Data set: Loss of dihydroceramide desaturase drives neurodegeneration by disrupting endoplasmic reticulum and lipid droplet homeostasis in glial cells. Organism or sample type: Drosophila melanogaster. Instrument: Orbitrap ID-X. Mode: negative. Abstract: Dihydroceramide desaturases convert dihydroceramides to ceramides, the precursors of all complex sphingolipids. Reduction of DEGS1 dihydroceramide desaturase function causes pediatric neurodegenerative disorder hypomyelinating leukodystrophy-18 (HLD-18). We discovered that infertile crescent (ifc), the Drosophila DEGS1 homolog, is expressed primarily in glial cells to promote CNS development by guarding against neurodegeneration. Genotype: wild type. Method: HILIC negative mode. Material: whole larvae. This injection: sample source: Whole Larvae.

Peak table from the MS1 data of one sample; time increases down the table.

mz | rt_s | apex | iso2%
76.276 | 59 | 1.2e4 | -
740.526 | 60 | 1.5e5 | -
716.525 | 60 | 1.5e5 | 14
660.461 | 60 | 1.3e5 | -
525.417 | 60 | 9.7e4 | -
697.293 | 60 | 8.8e4 | -
569.442 | 60 | 7.7e4 | -
632.429 | 60 | 6.2e4 | -
550.412 | 60 | 5.0e4 | -
114.056 | 60 | 4.8e4 | -
157.052 | 60 | 3.6e4 | -
551.396 | 60 | 3.5e4 | -
710.477 | 60 | 3.2e4 | -
541.412 | 60 | 3.0e4 | -
553.413 | 60 | 3.0e4 | -
179.054 | 60 | 2.4e4 | -
555.427 | 60 | 2.3e4 | -
552.428 | 60 | 2.0e4 | -
678.295 | 60 | 1.9e4 | -
176.613 | 60 | 1.8e4 | -
393.205 | 60 | 1.8e4 | -
255.160 | 60 | 1.5e4 | -
735.615 | 60 | 1.3e4 | -
660.463 | 60 | 1.4e5 | -
202.071 | 60 | 9.9e4 | -
661.463 | 60 | 5.0e4 | -
527.433 | 60 | 3.4e4 | -
695.311 | 60 | 3.1e4 | -
684.461 | 60 | 2.7e4 | -
199.098 | 60 | 2.7e4 | -
159.066 | 60 | 2.2e4 | -
656.424 | 60 | 2.0e4 | -
395.244 | 60 | 2.0e4 | -
202.011 | 60 | 1.8e4 | -
82.030 | 60 | 1.3e4 | -
508.475 | 60 | 1.3e4 | -
115.040 | 61 | 2.0e5 | -
93.010 | 61 | 1.4e5 | -
173.118 | 61 | 1.1e5 | -
116.929 | 61 | 4.8e4 | -
225.193 | 61 | 4.5e4 | -
226.192 | 61 | 3.6e4 | -
148.040 | 61 | 2.9e4 | -
655.425 | 61 | 2.2e4 | -
160.044 | 61 | 1.7e4 | -
132.930 | 61 | 1.3e4 | -
120.057 | 61 | 1.2e4 | -
316.187 | 61 | 1.2e4 | -
185.082 | 61 | 7.0e4 | -
96.978 | 61 | 5.7e4 | -
220.065 | 61 | 4.9e4 | -
169.087 | 61 | 4.3e4 | -
202.054 | 61 | 3.1e4 | -
275.104 | 61 | 3.1e4 | -
534.491 | 61 | 2.4e4 | -
150.009 | 61 | 2.2e4 | -
156.014 | 61 | 1.3e4 | -
313.078 | 62 | 1.8e5 | -
688.493 | 62 | 1.4e5 | -
569.275 | 62 | 5.8e4 | -
293.151 | 62 | 5.8e4 | -
568.431 | 62 | 5.6e4 | -
597.306 | 62 | 4.1e4 | -
632.432 | 62 | 4.1e4 | -
536.505 | 62 | 3.6e4 | -
550.414 | 62 | 3.5e4 | -
526.421 | 62 | 3.5e4 | -
241.120 | 62 | 3.5e4 | -
315.075 | 62 | 2.7e4 | -
161.082 | 62 | 2.5e4 | -
298.046 | 62 | 2.0e4 | -
74.991 | 62 | 1.7e4 | -
336.327 | 62 | 1.6e4 | -
154.087 | 62 | 1.5e4 | -
220.147 | 62 | 1.4e4 | -
96.985 | 62 | 1.4e4 | -
613.541 | 62 | 1.4e4 | -
125.097 | 62 | 1.3e4 | -
275.187 | 62 | 1.2e4 | -
202.071 | 62 | 1.6e5 | -
240.059 | 62 | 1.1e5 | -
297.047 | 62 | 8.0e4 | -
384.312 | 62 | 7.6e4 | -
295.122 | 62 | 5.8e4 | -
372.275 | 62 | 5.1e4 | -
393.277 | 62 | 4.8e4 | -
196.985 | 62 | 4.3e4 | -
585.511 | 62 | 4.2e4 | -
314.078 | 62 | 3.8e4 | -
214.145 | 62 | 3.2e4 | -
243.160 | 62 | 3.1e4 | -
443.248 | 62 | 3.1e4 | -
189.090 | 62 | 2.9e4 | -
583.495 | 62 | 2.9e4 | -
153.023 | 62 | 2.6e4 | -
70.816 | 62 | 2.6e4 | -
265.120 | 62 | 2.5e4 | -
416.022 | 62 | 2.4e4 | -
371.065 | 62 | 2.3e4 | -
715.609 | 62 | 2.3e4 | -
330.167 | 62 | 2.2e4 | -
415.306 | 62 | 1.9e4 | -
557.479 | 62 | 1.8e4 | -
395.275 | 62 | 1.7e4 | -
375.274 | 62 | 1.5e4 | -
371.280 | 62 | 1.5e4 | -
129.031 | 62 | 1.5e4 | -
279.126 | 62 | 1.4e4 | -
136.040 | 62 | 1.3e4 | -
403.306 | 62 | 1.0e5 | -
224.028 | 62 | 9.6e4 | -
297.243 | 62 | 7.1e4 | -
269.249 | 62 | 6.5e4 | -
536.507 | 62 | 3.2e4 | -
202.093 | 62 | 2.6e4 | -
373.045 | 62 | 2.5e4 | -
299.259 | 62 | 2.5e4 | -
259.130 | 62 | 2.3e4 | -
261.135 | 62 | 2.3e4 | -
70.817 | 62 | 2.3e4 | -
96.960 | 62 | 2.3e4 | -
211.134 | 62 | 2.2e4 | -
193.087 | 62 | 2.1e4 | -
227.093 | 62 | 1.6e4 | -
447.064 | 62 | 1.6e4 | -
356.280 | 62 | 1.5e4 | -
179.057 | 62 | 1.2e4 | -
165.067 | 62 | 1.2e4 | -
160.106 | 62 | 1.2e4 | -
101.061 | 63 | 1.4e5 | -
202.072 | 63 | 1.2e5 | -
143.071 | 63 | 8.8e4 | -
188.093 | 63 | 7.2e4 | -
183.091 | 63 | 5.2e4 | -
202.064 | 63 | 4.4e4 | -
180.051 | 63 | 3.0e4 | -
153.067 | 63 | 2.5e4 | -
235.170 | 63 | 1.7e4 | -
321.147 | 63 | 1.4e4 | -
287.223 | 63 | 1.3e4 | -
343.198 | 63 | 1.2e4 | -
367.189 | 63 | 3.1e4 | -
385.315 | 63 | 2.1e4 | -
299.026 | 63 | 2.0e4 | -
844.571 | 64 | 7.7e4 | -
221.104 | 64 | 6.7e4 | -
479.338 | 64 | 5.4e4 | -
659.514 | 64 | 3.9e4 | -
843.560 | 64 | 2.9e4 | -
385.178 | 64 | 2.4e4 | -
445.187 | 64 | 2.1e4 | -
109.041 | 64 | 1.6e4 | -
371.030 | 64 | 1.6e4 | -
124.991 | 64 | 1.5e4 | -
404.310 | 64 | 1.3e4 | -
487.321 | 64 | 1.2e4 | -
241.057 | 64 | 6.6e4 | -
158.082 | 64 | 4.1e4 | -
219.176 | 64 | 3.2e4 | -
631.481 | 64 | 2.7e4 | -
846.589 | 64 | 2.5e4 | -
265.108 | 64 | 2.4e4 | -
91.040 | 64 | 2.2e4 | -
229.208 | 64 | 1.8e4 | -
357.214 | 64 | 1.5e4 | -
229.064 | 64 | 1.5e4 | -
203.093 | 64 | 1.3e4 | -
88.004 | 65 | 2.1e4 | -
134.061 | 65 | 1.8e4 | -
687.545 | 65 | 1.4e4 | -
819.559 | 65 | 1.0e5 | 21
99.009 | 65 | 9.1e4 | -
159.103 | 65 | 8.6e4 | -
842.555 | 65 | 5.0e4 | -
101.024 | 65 | 2.8e4 | -
689.492 | 65 | 2.0e4 | -
814.562 | 65 | 1.5e4 | -
286.177 | 65 | 1.3e4 | -
846.580 | 65 | 2.7e4 | -
771.528 | 65 | 2.2e4 | -
201.071 | 65 | 2.1e4 | -
163.113 | 65 | 2.1e4 | -
737.482 | 65 | 1.9e4 | -
814.525 | 65 | 1.6e4 | -
629.468 | 65 | 1.5e4 | -
153.092 | 65 | 1.4e4 | -
161.078 | 65 | 1.3e4 | -
716.524 | 66 | 3.2e4 | -
715.512 | 66 | 3.0e4 | -
788.509 | 66 | 2.1e4 | -
657.496 | 66 | 1.6e4 | -
789.549 | 66 | 1.5e4 | -
420.169 | 66 | 1.4e4 | -
816.541 | 66 | 1.9e5 | -
764.508 | 66 | 1.9e5 | 13
792.540 | 66 | 1.6e5 | 16
225.062 | 66 | 3.3e4 | -
332.125 | 66 | 3.3e4 | -
198.060 | 66 | 2.3e4 | -
283.257 | 66 | 2.3e4 | -
